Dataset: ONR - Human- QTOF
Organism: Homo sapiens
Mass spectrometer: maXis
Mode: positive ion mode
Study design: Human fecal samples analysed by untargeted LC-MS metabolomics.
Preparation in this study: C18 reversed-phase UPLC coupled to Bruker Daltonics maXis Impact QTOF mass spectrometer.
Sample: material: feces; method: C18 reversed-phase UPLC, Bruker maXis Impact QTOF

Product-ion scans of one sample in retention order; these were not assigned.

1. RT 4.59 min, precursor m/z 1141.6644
(99.0450 | 2); (141.0554 | 4); (155.0713 | 23); (156.0747 | 2); (159.0660 | 3); (173.0808 | 6); (191.0928 | 7); (205.1084 | 6); (1137.9609 | 2); (1141.6659 | 100)

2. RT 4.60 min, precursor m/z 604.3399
(89.0604 | 1); (133.0867 | 2); (144.0780 | 1); (166.0907 | 1); (177.1131 | 1); (601.3290 | 2); (601.8325 | 1); (602.3320 | 1); (604.3397 | 100)

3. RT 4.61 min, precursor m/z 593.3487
(89.0603 | 66); (133.0867 | 100); (144.0776 | 48); (166.0909 | 26); (177.1132 | 57); (221.1401 | 17); (344.1750 | 12); (589.8188 | 38); (590.3189 | 39); (591.3203 | 12)

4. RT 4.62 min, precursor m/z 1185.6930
(105.0701 | 1); (141.0548 | 2); (155.0707 | 8); (156.0726 | 1); (159.0664 | 1); (173.0821 | 3); (191.0939 | 2); (205.1073 | 2); (331.1452 | 1); (1185.6914 | 100)

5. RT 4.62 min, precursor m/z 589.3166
(89.0606 | 12); (133.0869 | 18); (144.0776 | 5); (166.0895 | 4); (177.1132 | 11); (343.1678 | 100); (344.1717 | 22); (466.2377 | 11); (467.2438 | 10); (589.3159 | 51)

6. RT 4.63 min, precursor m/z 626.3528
(89.0602 | 1); (133.0866 | 2); (144.0776 | 2); (177.1136 | 1); (466.2360 | 2); (623.0351 | 5); (623.3435 | 2); (623.8456 | 1); (624.0371 | 2); (626.3529 | 100)

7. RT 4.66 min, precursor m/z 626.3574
(89.0606 | 6); (133.0873 | 12); (344.1772 | 8); (466.2387 | 7); (468.2552 | 27); (469.2595 | 7); (593.3404 | 15); (594.3450 | 6); (623.0403 | 17); (626.3566 | 100)

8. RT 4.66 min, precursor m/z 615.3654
(89.0605 | 34); (133.0873 | 50); (144.0779 | 21); (177.1140 | 27); (202.0854 | 20); (365.1518 | 100); (366.1560 | 37); (490.2379 | 51); (491.2426 | 31); (613.3073 | 86)

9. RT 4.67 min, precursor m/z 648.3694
(89.0608 | 1); (133.0875 | 3); (144.0782 | 2); (166.0919 | 1); (177.1147 | 2); (188.1059 | 1); (645.3589 | 2); (645.8617 | 1); (646.3657 | 1); (648.3698 | 100)

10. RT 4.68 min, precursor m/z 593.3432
(343.1714 | 94); (344.1785 | 100); (345.1819 | 24); (466.2419 | 5); (467.2485 | 4); (468.2573 | 24); (469.2635 | 20); (470.2682 | 5); (591.3275 | 13); (593.3427 | 39)

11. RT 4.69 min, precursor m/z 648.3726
(89.0611 | 2); (124.0813 | 1); (133.0879 | 5); (144.0793 | 2); (166.0929 | 2); (177.1146 | 3); (615.3281 | 1); (645.3621 | 2); (645.8660 | 1); (648.3727 | 100)

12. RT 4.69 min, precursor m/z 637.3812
(89.0612 | 66); (133.0879 | 100); (144.0791 | 47); (166.0917 | 27); (177.1148 | 72); (221.1417 | 18); (472.2536 | 30); (512.2206 | 42); (633.8530 | 51); (634.3539 | 44)

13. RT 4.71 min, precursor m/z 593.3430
(343.1713 | 98); (344.1783 | 100); (345.1832 | 31); (466.2422 | 5); (467.2481 | 5); (468.2572 | 21); (469.2636 | 18); (470.2719 | 21); (591.3273 | 14); (593.3429 | 36)

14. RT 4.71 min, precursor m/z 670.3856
(89.0610 | 2); (133.0878 | 3); (144.0790 | 2); (166.0926 | 2); (177.1149 | 2); (188.1063 | 1); (667.3749 | 2); (667.8777 | 1); (668.3795 | 1); (670.3857 | 100)

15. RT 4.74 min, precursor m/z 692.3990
(89.0616 | 1); (133.0883 | 3); (144.0791 | 1); (166.0925 | 1); (177.1143 | 2); (188.1066 | 1); (221.1422 | 1); (689.3902 | 2); (689.8910 | 1); (692.3987 | 100)

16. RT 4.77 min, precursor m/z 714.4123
(89.0612 | 2); (133.0881 | 3); (144.0787 | 2); (166.0923 | 2); (177.1149 | 2); (188.1054 | 1); (711.4035 | 2); (711.9002 | 1); (712.4069 | 1); (714.4122 | 100)

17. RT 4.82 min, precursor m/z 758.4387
(89.0610 | 3); (133.0873 | 4); (144.0796 | 2); (155.0723 | 4); (166.0916 | 2); (177.1145 | 4); (221.1384 | 1); (755.4259 | 3); (756.4264 | 1); (758.4385 | 100)

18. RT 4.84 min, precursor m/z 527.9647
(89.0610 | 8); (133.0877 | 10); (144.0782 | 5); (166.0918 | 4); (177.1152 | 7); (221.1416 | 3); (525.2949 | 4); (525.9581 | 23); (526.2936 | 16); (527.9648 | 100)

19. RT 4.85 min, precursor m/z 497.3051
(89.0605 | 9); (133.0873 | 9); (180.1048 | 8); (197.1225 | 6); (215.1309 | 100); (216.1347 | 15); (259.1584 | 11); (303.1831 | 7); (345.1498 | 9); (494.3079 | 6)

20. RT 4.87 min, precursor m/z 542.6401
(89.0612 | 10); (133.0878 | 12); (144.0790 | 6); (177.1147 | 8); (215.1312 | 43); (216.1339 | 5); (259.1577 | 6); (540.6346 | 18); (540.9688 | 13); (542.6405 | 100)

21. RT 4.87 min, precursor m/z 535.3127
(89.0610 | 31); (102.0691 | 8); (124.0821 | 9); (133.0878 | 46); (144.0786 | 18); (166.0919 | 14); (177.1143 | 24); (532.6238 | 14); (532.9604 | 9); (533.2655 | 100)

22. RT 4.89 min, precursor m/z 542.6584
(89.0609 | 18); (124.0820 | 7); (133.0879 | 25); (144.0786 | 7); (177.1143 | 12); (197.1212 | 6); (215.1310 | 100); (216.1341 | 11); (259.1581 | 13); (303.1848 | 8)

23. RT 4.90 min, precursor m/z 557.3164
(89.0611 | 24); (133.0878 | 33); (177.1145 | 20); (215.1310 | 93); (216.1353 | 10); (259.1574 | 16); (303.1845 | 12); (555.3085 | 19); (555.6460 | 10); (557.3157 | 100)

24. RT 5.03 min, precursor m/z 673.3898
(89.0581 | 7); (133.0834 | 11); (197.1151 | 5); (215.1244 | 100); (216.1275 | 12); (241.1416 | 4); (259.1497 | 24); (303.1758 | 15); (347.2020 | 6); (671.1830 | 6)

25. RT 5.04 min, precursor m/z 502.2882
(89.0589 | 2); (133.0834 | 3); (166.0858 | 1); (177.1097 | 1); (345.1383 | 3); (382.3412 | 100); (383.3446 | 33); (384.3479 | 4); (500.7663 | 1); (502.2882 | 57)

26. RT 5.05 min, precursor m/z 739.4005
(215.1258 | 1); (737.4158 | 1); (739.4000 | 100)

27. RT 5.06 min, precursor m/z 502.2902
(89.0586 | 4); (102.0659 | 2); (124.0784 | 2); (133.0840 | 5); (177.1109 | 3); (345.1398 | 4); (382.3428 | 100); (383.3455 | 26); (384.3478 | 4); (502.2901 | 50)

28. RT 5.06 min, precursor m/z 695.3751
(89.0579 | 4); (133.0823 | 5); (144.0752 | 6); (166.0866 | 4); (177.1084 | 6); (573.3499 | 10); (574.3575 | 6); (693.3175 | 9); (693.3872 | 16); (695.3738 | 100)

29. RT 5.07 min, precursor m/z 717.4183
(89.0583 | 6); (133.0837 | 10); (177.1096 | 6); (180.0990 | 5); (197.1136 | 4); (215.1252 | 100); (216.1274 | 12); (259.1512 | 19); (303.1764 | 18); (347.2000 | 6)

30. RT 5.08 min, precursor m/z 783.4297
(155.0694 | 2); (215.1287 | 1); (781.4456 | 1); (783.4294 | 100)

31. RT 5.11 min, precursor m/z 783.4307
(131.0835 | 1); (155.0688 | 2); (180.0997 | 1); (215.1284 | 1); (661.4110 | 1); (781.3630 | 1); (781.4409 | 1); (783.4300 | 100)

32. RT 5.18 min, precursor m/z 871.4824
(81.0333 | 9); (125.0591 | 6); (131.0848 | 6); (141.0532 | 7); (155.0697 | 25); (159.1150 | 6); (173.0803 | 6); (205.1056 | 6); (869.4123 | 12); (871.4820 | 100)

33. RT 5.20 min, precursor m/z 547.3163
(199.1313 | 5); (299.1741 | 100); (300.1808 | 78); (301.1843 | 11); (422.2415 | 6); (424.2581 | 9); (425.2648 | 14); (545.2874 | 5); (545.3356 | 5); (547.3090 | 52)

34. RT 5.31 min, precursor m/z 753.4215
(93.0702 | 2); (133.0877 | 4); (155.0686 | 2); (177.0927 | 2); (180.1036 | 3); (207.0634 | 2); (301.1543 | 3); (303.1681 | 5); (751.4027 | 3); (753.4225 | 100)

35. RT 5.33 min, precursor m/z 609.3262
(148.0753 | 33); (150.0912 | 19); (166.0859 | 100); (168.1015 | 59); (180.1016 | 32); (273.1593 | 21); (275.1749 | 21); (291.1699 | 29); (293.1851 | 46); (303.1695 | 16)

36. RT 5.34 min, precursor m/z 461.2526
(84.0814 | 8); (145.1018 | 9); (166.0847 | 7); (180.1023 | 8); (301.1548 | 9); (303.1663 | 7); (363.1608 | 8); (403.2296 | 19); (459.2560 | 93); (459.3065 | 100)

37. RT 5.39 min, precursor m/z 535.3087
(419.2251 | 1); (479.2028 | 3); (521.2154 | 1); (535.3088 | 100)

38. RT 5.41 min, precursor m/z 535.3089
(419.2269 | 1); (479.2035 | 3); (521.2126 | 1); (533.2994 | 1); (535.3093 | 100)

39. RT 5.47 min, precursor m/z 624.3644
(393.9713 | 2); (413.9766 | 1); (415.9738 | 1); (455.9894 | 2); (475.9931 | 2); (477.9894 | 4); (540.0059 | 11); (558.0165 | 3); (622.0285 | 100); (624.3642 | 26)

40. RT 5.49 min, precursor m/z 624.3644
(393.9707 | 2); (413.9767 | 2); (415.9709 | 2); (455.9852 | 2); (475.9938 | 3); (477.9894 | 4); (540.0056 | 11); (558.0170 | 4); (622.0286 | 100); (624.3640 | 10)

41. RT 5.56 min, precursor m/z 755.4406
(133.0858 | 1); (143.1068 | 1); (301.1582 | 1); (303.1700 | 1); (318.1696 | 1); (385.0933 | 1); (429.1177 | 2); (753.3476 | 1); (753.4239 | 1); (755.4407 | 100)

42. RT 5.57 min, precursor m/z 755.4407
(133.0865 | 1); (143.1062 | 1); (155.0690 | 1); (177.1124 | 1); (180.1017 | 1); (303.1705 | 1); (385.0920 | 1); (753.3427 | 1); (753.4291 | 2); (755.4405 | 100)

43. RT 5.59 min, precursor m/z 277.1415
(91.0546 | 4); (145.1017 | 3); (171.0358 | 3); (173.0502 | 11); (183.0386 | 3); (201.0463 | 100); (202.0491 | 6); (219.0573 | 45); (228.2322 | 3); (277.1406 | 16)

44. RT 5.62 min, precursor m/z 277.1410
(81.0687 | 8); (95.0840 | 4); (171.0363 | 4); (173.0515 | 7); (201.0462 | 100); (202.0516 | 7); (219.0566 | 38); (220.0611 | 5); (228.2346 | 6); (277.1428 | 17)

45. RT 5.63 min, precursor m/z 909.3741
(81.0345 | 7); (105.0711 | 6); (123.0789 | 9); (155.0685 | 22); (173.0841 | 9); (301.1540 | 8); (659.3476 | 7); (907.3980 | 6); (907.4781 | 14); (909.3736 | 100)

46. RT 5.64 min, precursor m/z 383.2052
(93.0696 | 42); (107.0852 | 61); (121.1003 | 52); (145.0998 | 48); (159.1156 | 51); (263.1642 | 43); (321.1617 | 53); (323.1819 | 73); (381.1865 | 47); (383.2039 | 100)

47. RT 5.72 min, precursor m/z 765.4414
(301.1553 | 100); (303.1726 | 61); (332.1864 | 73); (348.1806 | 51); (350.1977 | 22); (455.2542 | 31); (495.2482 | 23); (622.3508 | 32); (623.3572 | 21); (763.4135 | 21)

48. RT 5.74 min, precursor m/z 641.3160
(133.0863 | 13); (301.1551 | 100); (302.1571 | 20); (413.1692 | 15); (429.1672 | 45); (431.1826 | 34); (516.2343 | 97); (517.2375 | 31); (639.3385 | 18); (641.3148 | 25)

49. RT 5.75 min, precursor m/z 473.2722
(107.0841 | 7); (135.1177 | 9); (219.1353 | 7); (287.1469 | 8); (452.3172 | 68); (453.3214 | 32); (470.3288 | 100); (471.2572 | 7); (471.3303 | 72); (473.2707 | 68)

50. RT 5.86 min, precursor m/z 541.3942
(121.1010 | 22); (159.1174 | 23); (219.1758 | 44); (241.1808 | 34); (361.1978 | 30); (421.2224 | 61); (479.2602 | 31); (481.2419 | 100); (482.2453 | 35); (539.2802 | 37)

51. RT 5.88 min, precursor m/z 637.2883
(215.1261 | 6); (301.1565 | 48); (302.1600 | 11); (303.1357 | 6); (303.1681 | 8); (429.1654 | 7); (431.1821 | 7); (634.3883 | 42); (635.3982 | 100); (637.2875 | 29)

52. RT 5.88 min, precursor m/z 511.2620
(171.1002 | 23); (215.1308 | 11); (233.0584 | 9); (251.0662 | 95); (331.1828 | 10); (381.1660 | 44); (391.2113 | 10); (451.2357 | 12); (509.2506 | 100); (511.2547 | 53)

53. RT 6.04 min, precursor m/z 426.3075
(171.1383 | 100); (172.1415 | 11); (287.1468 | 2)

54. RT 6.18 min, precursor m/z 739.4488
(171.1386 | 1); (739.4489 | 100)

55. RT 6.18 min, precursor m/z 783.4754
(171.1386 | 2); (172.1418 | 1); (309.2596 | 2); (355.2647 | 3); (356.2694 | 1); (357.2806 | 1); (373.2758 | 4); (374.2795 | 1); (391.2863 | 2); (783.4753 | 100)

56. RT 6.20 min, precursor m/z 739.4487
(171.1387 | 1); (172.1420 | 1); (739.4487 | 100)

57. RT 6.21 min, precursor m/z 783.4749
(309.2593 | 27); (310.2624 | 7); (337.2546 | 10); (355.2648 | 43); (356.2688 | 11); (373.2756 | 51); (374.2789 | 14); (391.2860 | 21); (392.2896 | 5); (783.4750 | 100)

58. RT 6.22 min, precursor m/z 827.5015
(171.1388 | 2); (172.1417 | 1); (355.2662 | 1); (373.2758 | 1); (435.2505 | 2); (827.5018 | 100)

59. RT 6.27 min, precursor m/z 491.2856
(165.0902 | 5); (171.1382 | 10); (313.2364 | 28); (367.2462 | 5); (395.2424 | 100); (396.2466 | 18); (413.2521 | 6); (431.2047 | 6); (489.2820 | 5); (491.2874 | 7)

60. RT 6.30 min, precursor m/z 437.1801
(335.1592 | 18); (337.1147 | 27); (353.1693 | 35); (355.1268 | 35); (373.1381 | 38); (391.1477 | 100); (392.1479 | 22); (409.1605 | 45); (412.1219 | 17); (430.1334 | 15)
